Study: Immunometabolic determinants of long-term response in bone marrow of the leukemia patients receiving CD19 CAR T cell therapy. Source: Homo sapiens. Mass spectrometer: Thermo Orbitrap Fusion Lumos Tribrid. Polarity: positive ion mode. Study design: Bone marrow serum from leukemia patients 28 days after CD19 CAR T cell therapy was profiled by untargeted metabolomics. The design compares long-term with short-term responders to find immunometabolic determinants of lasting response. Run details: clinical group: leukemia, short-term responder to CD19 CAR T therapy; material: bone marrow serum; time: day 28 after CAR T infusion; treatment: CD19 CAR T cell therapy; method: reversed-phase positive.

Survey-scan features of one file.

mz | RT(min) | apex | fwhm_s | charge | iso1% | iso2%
313.2740 | 10.20 | 1.1e6 | 3 | - | - | -
379.2435 | 10.20 | 9.8e5 | 12 | - | - | -
276.6225 | 10.20 | 9.1e5 | 4 | - | - | -
511.2114 | 10.20 | 7.7e5 | 2 | - | - | -
339.2893 | 10.21 | 8.0e5 | 5 | - | - | -
355.2843 | 10.22 | 4.2e6 | 3 | - | - | -
123.0804 | 10.22 | 3.7e6 | 6 | - | - | -
480.3086 | 10.22 | 2.6e6 | 3 | 1 | 26 | -
623.4528 | 10.22 | 2.1e6 | 8 | 1 | 34 | -
141.9935 | 10.22 | 1.9e6 | 28 | - | - | -
718.5125 | 10.22 | 1.4e6 | 7 | 2 | 87 | -
292.8878 | 10.22 | 1.2e6 | 24 | - | - | -
528.3922 | 10.23 | 1.9e6 | 8 | - | - | -
885.4921 | 10.23 | 6.0e5 | 22 | - | - | -
548.3935 | 10.23 | 5.8e5 | 6 | - | - | -
460.2903 | 10.23 | 5.7e5 | 6 | - | - | -
101.0113 | 10.23 | 1.2e6 | 14 | - | - | -
291.8899 | 10.23 | 5.6e5 | 4 | - | - | -
115.9640 | 10.24 | 4.3e6 | 4 | - | - | -
601.4397 | 10.24 | 2.0e6 | 6 | 2 | 66 | -
146.9803 | 10.24 | 1.8e6 | 32 | - | - | -
696.4998 | 10.24 | 1.7e6 | 7 | 2 | 83 | -
791.5598 | 10.24 | 1.1e6 | 7 | 1 | 46 | -
848.6294 | 10.24 | 1.0e6 | 7 | 1 | 55 | -
102.5085 | 10.24 | 9.9e5 | 20 | - | - | -
380.2428 | 10.24 | 7.6e5 | 10 | - | - | -
178.2889 | 10.25 | 2.3e6 | 2 | - | - | -
506.3795 | 10.25 | 9.6e5 | 6 | - | - | -
726.1868 | 10.26 | 7.5e5 | 8 | - | - | -
588.3739 | 10.26 | 6.5e5 | 3 | - | - | -
340.0951 | 10.27 | 2.5e6 | 7 | - | - | -
340.5943 | 10.27 | 1.9e6 | 8 | 2 | 52 | -
579.9278 | 10.27 | 1.0e6 | 8 | - | - | -
613.2344 | 10.27 | 8.0e5 | 7 | - | - | -
337.2738 | 10.27 | 7.4e5 | 7 | - | - | -
420.2469 | 10.27 | 5.9e5 | 23 | - | - | -
355.2843 | 10.28 | 5.1e6 | 3 | 1 | 20 | -
808.4657 | 10.28 | 4.7e6 | 3 | 2 | 82 | -
703.5738 | 10.28 | 4.6e6 | 88 | - | - | -
761.5881 | 10.28 | 3.7e6 | 93 | 1 | 32 | -
395.2770 | 10.28 | 3.5e6 | 3 | - | - | -
757.5569 | 10.28 | 3.0e6 | 80 | - | - | -
576.7591 | 10.28 | 2.7e6 | 4 | - | - | -
807.9660 | 10.28 | 2.2e6 | 3 | - | - | -
366.3214 | 10.28 | 2.1e6 | 3 | - | - | -
184.0734 | 10.28 | 1.7e6 | 10 | - | - | -
731.5413 | 10.28 | 1.6e6 | 19 | - | - | -
287.6336 | 10.28 | 1.5e6 | 7 | - | - | -
1068.1318 | 10.28 | 1.3e6 | 4 | 2 | 151 | -
483.2485 | 10.28 | 1.3e6 | 3 | - | - | -
108.5175 | 10.28 | 1.3e6 | 26 | - | - | -
290.6302 | 10.28 | 1.2e6 | 3 | - | - | -
769.5496 | 10.28 | 1.1e6 | 6 | 2 | 88 | -
130.0842 | 10.28 | 1.0e6 | 4 | - | - | -
373.2948 | 10.28 | 9.7e5 | 2 | - | - | -
939.5784 | 10.28 | 9.5e5 | 3 | - | - | -
547.2978 | 10.28 | 9.2e5 | 4 | - | - | -
309.1471 | 10.28 | 8.1e5 | 7 | - | - | -
473.3631 | 10.28 | 8.1e5 | 2 | - | - | -
418.3527 | 10.28 | 8.0e5 | 4 | - | - | -
506.8811 | 10.28 | 7.4e5 | 7 | - | - | -
727.5744 | 10.28 | 7.2e5 | 25 | - | - | -
725.1883 | 10.28 | 6.7e5 | 11 | - | - | -
1063.6689 | 10.28 | 6.4e5 | 2 | - | - | -
130.0870 | 10.28 | 6.3e5 | 5 | - | - | -
814.6870 | 10.28 | 5.9e5 | 20 | - | - | -
306.2724 | 10.29 | 2.5e6 | 3 | - | - | -
101.5087 | 10.29 | 2.1e6 | 5 | - | - | -
577.7584 | 10.29 | 2.1e6 | 4 | - | - | -
679.9133 | 10.29 | 2.0e6 | 6 | 2 | 54 | -
112.5195 | 10.29 | 1.5e6 | 11 | - | - | -
339.5958 | 10.29 | 1.4e6 | 6 | - | - | -
622.2649 | 10.29 | 1.2e6 | 8 | 1 | 49 | 58
240.0997 | 10.29 | 1.0e6 | 7 | - | - | -
351.3295 | 10.29 | 1.0e6 | 2 | - | - | -
561.2994 | 10.29 | 8.3e5 | 5 | - | - | -
645.2455 | 10.29 | 8.1e5 | 6 | - | - | -
338.1653 | 10.29 | 6.9e5 | 7 | - | - | -
784.5759 | 10.30 | 4.2e6 | 85 | - | - | -
502.3294 | 10.30 | 2.0e6 | 5 | 1 | 31 | -
339.1580 | 10.30 | 1.8e6 | 3 | - | - | -
674.4862 | 10.30 | 1.3e6 | 8 | 2 | 78 | -
811.6020 | 10.30 | 6.9e5 | 42 | - | - | -
504.3066 | 10.30 | 6.7e5 | 3 | - | - | -
120.0255 | 10.30 | 6.5e5 | 26 | - | - | -
678.9067 | 10.30 | 6.5e5 | 8 | 2 | 131 | -
529.7892 | 10.30 | 6.0e5 | 6 | - | - | -
804.6022 | 10.31 | 8.6e5 | 6 | - | - | -
558.2959 | 10.31 | 5.9e5 | 6 | - | - | -
178.2872 | 10.32 | 2.2e6 | 6 | - | - | -
530.3239 | 10.33 | 2.0e6 | 3 | 1 | 38 | -
579.4265 | 10.33 | 1.4e6 | 10 | - | - | -
550.3168 | 10.33 | 7.8e5 | 8 | - | - | -
115.9640 | 10.34 | 4.2e6 | 14 | - | - | -
113.0166 | 10.34 | 2.5e6 | 9 | - | - | -
546.2310 | 10.34 | 7.7e5 | 6 | - | - | -
1043.7023 | 10.34 | 7.4e5 | 7 | 1 | 52 | -
742.5380 | 10.34 | 7.1e5 | 35 | - | - | -
227.2008 | 10.35 | 3.3e6 | 3 | - | - | -
339.2893 | 10.35 | 2.0e6 | 7 | 1 | 24 | -
